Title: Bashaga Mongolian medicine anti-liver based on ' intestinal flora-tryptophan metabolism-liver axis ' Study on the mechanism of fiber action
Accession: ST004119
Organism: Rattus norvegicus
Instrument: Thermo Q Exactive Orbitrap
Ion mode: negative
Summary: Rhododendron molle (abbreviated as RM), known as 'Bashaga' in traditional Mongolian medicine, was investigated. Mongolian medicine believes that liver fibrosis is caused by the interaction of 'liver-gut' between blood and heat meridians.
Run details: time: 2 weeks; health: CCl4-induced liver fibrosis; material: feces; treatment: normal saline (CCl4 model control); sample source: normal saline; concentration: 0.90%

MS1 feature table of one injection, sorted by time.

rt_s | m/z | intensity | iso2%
528 | 578.2462 | 2.5e5 | -
528 | 118.9256 | 2.4e5 | -
528 | 152.8855 | 1.9e5 | -
528 | 445.3325 | 1.8e5 | -
528 | 428.1866 | 1.7e5 | -
528 | 120.8954 | 1.7e5 | -
528 | 240.9017 | 1.7e5 | -
528 | 220.8724 | 1.7e5 | -
528 | 169.8331 | 1.6e5 | -
528 | 198.8076 | 1.4e5 | -
528 | 257.2120 | 1.4e5 | -
528 | 167.8357 | 1.4e5 | -
528 | 492.1094 | 1.4e5 | -
528 | 562.1031 | 1.4e5 | -
528 | 194.9051 | 1.3e5 | -
528 | 134.8992 | 1.2e5 | -
528 | 572.2114 | 1.2e5 | -
528 | 236.8167 | 1.1e5 | -
528 | 226.9086 | 1.1e5 | -
528 | 148.9690 | 1.1e5 | -
528 | 178.8425 | 1.1e5 | -
528 | 584.2300 | 1.0e5 | -
528 | 515.1766 | 1.0e5 | -
528 | 244.8965 | 9.9e4 | -
528 | 543.3753 | 9.8e4 | -
528 | 218.8244 | 9.7e4 | -
528 | 582.2332 | 9.5e4 | -
528 | 157.8618 | 9.4e4 | -
528 | 494.1056 | 9.2e4 | -
528 | 329.0276 | 8.9e4 | -
528 | 170.8865 | 8.4e4 | -
528 | 154.8677 | 8.3e4 | -
528 | 215.8796 | 8.3e4 | -
528 | 475.3407 | 8.2e4 | -
528 | 182.9184 | 7.9e4 | -
528 | 453.1397 | 7.6e4 | -
528 | 356.0471 | 7.6e4 | -
528 | 159.8858 | 7.4e4 | -
528 | 160.9344 | 7.2e4 | -
528 | 171.8306 | 6.7e4 | -
528 | 237.0611 | 6.7e4 | -
528 | 121.9428 | 6.2e4 | -
528 | 246.8948 | 6.2e4 | -
528 | 249.8917 | 6.0e4 | -
528 | 128.8768 | 5.9e4 | -
528 | 328.0522 | 5.4e4 | -
528 | 253.7937 | 5.1e4 | -
528 | 180.9722 | 5.1e4 | -
528 | 523.3094 | 5.1e4 | -
528 | 301.0332 | 4.9e4 | -
528 | 197.9057 | 4.8e4 | -
528 | 195.8064 | 3.6e4 | -
528 | 551.3948 | 3.6e4 | -
528 | 316.9475 | 2.9e4 | -
531 | 247.8922 | 2.2e5 | -
531 | 473.3636 | 9.7e4 | -
531 | 618.2093 | 7.3e4 | -
531 | 966.5755 | 7.0e4 | -
531 | 415.2854 | 3.8e4 | -
531 | 361.2054 | 3.6e4 | -
531 | 245.9040 | 3.2e4 | -
533 | 591.3188 | 9.3e4 | -
533 | 122.0236 | 2.4e4 | -
535 | 551.3435 | 2.5e5 | -
535 | 434.3355 | 1.1e5 | -
535 | 481.2571 | 5.4e4 | -
535 | 324.8460 | 5.1e4 | -
535 | 239.9031 | 3.5e4 | -
535 | 420.8418 | 3.0e4 | -
537 | 439.2465 | 3.6e5 | -
537 | 389.2697 | 2.2e5 | -
537 | 585.3521 | 2.0e5 | -
537 | 583.4576 | 1.8e5 | -
537 | 409.2959 | 1.7e5 | -
537 | 405.3012 | 1.5e5 | -
537 | 488.1552 | 1.2e5 | -
537 | 491.2106 | 1.2e5 | -
537 | 636.3486 | 1.1e5 | -
537 | 524.1318 | 9.0e4 | -
537 | 526.1288 | 8.9e4 | -
537 | 506.3246 | 8.3e4 | -
537 | 531.3761 | 8.1e4 | -
537 | 640.2923 | 7.1e4 | -
537 | 511.2734 | 4.8e4 | -
537 | 497.2934 | 4.7e4 | -
537 | 191.9312 | 3.7e4 | -
537 | 482.7892 | 3.4e4 | -
537 | 293.2488 | 2.4e4 | -
539 | 413.2682 | 1.1e5 | -
539 | 390.1607 | 7.9e4 | -
539 | 426.1375 | 5.8e4 | -
539 | 472.8335 | 5.1e4 | -
539 | 511.3045 | 4.9e4 | -
539 | 249.8486 | 2.9e4 | -
539 | 343.8934 | 2.6e4 | -
539 | 244.8842 | 2.6e4 | -
539 | 603.4259 | 2.5e4 | -
539 | 218.8529 | 2.5e4 | -
541 | 473.3271 | 2.6e5 | -
541 | 495.3092 | 1.6e5 | -
541 | 215.8679 | 1.3e5 | -
541 | 225.8969 | 6.4e4 | -
541 | 457.3320 | 6.1e4 | -
541 | 242.8873 | 6.0e4 | -
541 | 252.9161 | 5.4e4 | -
541 | 259.8776 | 2.9e4 | -
541 | 159.8590 | 2.6e4 | -
543 | 116.9201 | 4.6e5 | -
543 | 401.2698 | 1.6e5 | -
543 | 118.9256 | 1.5e5 | -
543 | 719.5313 | 1.2e5 | -
543 | 325.2747 | 1.0e5 | -
543 | 489.3219 | 4.4e4 | -
543 | 389.9215 | 2.8e4 | -
543 | 362.7836 | 2.1e4 | -
543 | 113.0231 | 2.0e4 | -
543 | 261.8509 | 1.8e4 | -
545 | 375.2905 | 4.6e5 | -
545 | 426.1716 | 3.6e5 | -
545 | 443.1737 | 3.1e5 | 59
545 | 445.3324 | 2.8e5 | -
545 | 469.3320 | 1.7e5 | -
545 | 447.3117 | 7.7e4 | -
545 | 535.4002 | 4.4e4 | -
545 | 189.8503 | 4.3e4 | -
545 | 627.4834 | 3.6e4 | -
545 | 353.8489 | 3.0e4 | -
545 | 539.3045 | 2.8e4 | -
545 | 474.3670 | 2.7e4 | -
548 | 482.1464 | 2.3e5 | -
548 | 100.9246 | 2.9e4 | -
548 | 413.1630 | 2.4e4 | -
550 | 618.2099 | 4.8e5 | 93
550 | 194.9051 | 3.1e5 | -
550 | 119.9457 | 2.7e5 | -
550 | 467.3150 | 2.2e5 | 96
550 | 592.2625 | 2.2e5 | 31
550 | 498.3443 | 1.9e5 | -
550 | 147.9619 | 1.2e5 | -
550 | 657.2186 | 9.7e4 | -
550 | 326.9033 | 9.0e4 | -
550 | 169.8329 | 8.6e4 | -
550 | 167.8357 | 8.4e4 | -
550 | 194.9236 | 8.0e4 | -
550 | 541.3189 | 7.3e4 | -
550 | 437.3268 | 7.0e4 | -
550 | 133.9224 | 6.6e4 | -
550 | 180.8393 | 6.0e4 | -
550 | 115.9235 | 6.0e4 | -
550 | 136.0253 | 5.2e4 | -
550 | 209.0661 | 5.0e4 | -
550 | 517.0758 | 4.8e4 | -
550 | 115.9158 | 4.7e4 | -
550 | 171.8304 | 4.6e4 | -
550 | 527.3044 | 4.4e4 | -
550 | 285.9670 | 4.3e4 | -
550 | 117.0180 | 4.2e4 | -
550 | 207.1021 | 4.1e4 | -
550 | 134.8515 | 3.8e4 | -
550 | 330.8991 | 3.7e4 | -
550 | 178.8392 | 3.7e4 | -
550 | 182.8958 | 3.4e4 | -
550 | 116.9328 | 2.9e4 | -
550 | 174.9254 | 2.0e4 | -
552 | 339.2151 | 4.5e5 | -
552 | 218.8759 | 4.0e5 | -
552 | 118.8984 | 3.7e5 | -
552 | 150.8885 | 3.6e5 | -
552 | 602.2909 | 2.6e5 | -
552 | 148.9691 | 2.1e5 | -
552 | 126.9038 | 2.1e5 | -
552 | 120.8955 | 1.6e5 | -
552 | 138.8889 | 1.4e5 | -
552 | 152.8855 | 1.4e5 | -
552 | 622.2031 | 1.4e5 | -
552 | 466.3314 | 1.3e5 | -
552 | 213.8826 | 1.3e5 | -
552 | 189.8608 | 1.2e5 | -
552 | 258.9156 | 1.2e5 | -
552 | 178.8425 | 1.1e5 | -
552 | 609.2526 | 1.0e5 | 34
552 | 157.9696 | 1.0e5 | -
552 | 121.9428 | 9.6e4 | -
552 | 338.8588 | 9.3e4 | -
552 | 394.8905 | 9.2e4 | -
552 | 191.8576 | 8.9e4 | -
552 | 220.8724 | 8.5e4 | -
552 | 316.9477 | 7.9e4 | -
552 | 519.0729 | 7.9e4 | -
552 | 586.2282 | 7.2e4 | -
552 | 170.8865 | 6.6e4 | -
552 | 321.0436 | 6.5e4 | -
552 | 275.9059 | 5.7e4 | -
552 | 119.8986 | 5.5e4 | -
552 | 353.9545 | 5.3e4 | -
552 | 643.4206 | 5.2e4 | -
552 | 268.7791 | 4.5e4 | -
552 | 190.8584 | 4.3e4 | -
552 | 580.2373 | 4.0e4 | -
552 | 185.9253 | 2.7e4 | -
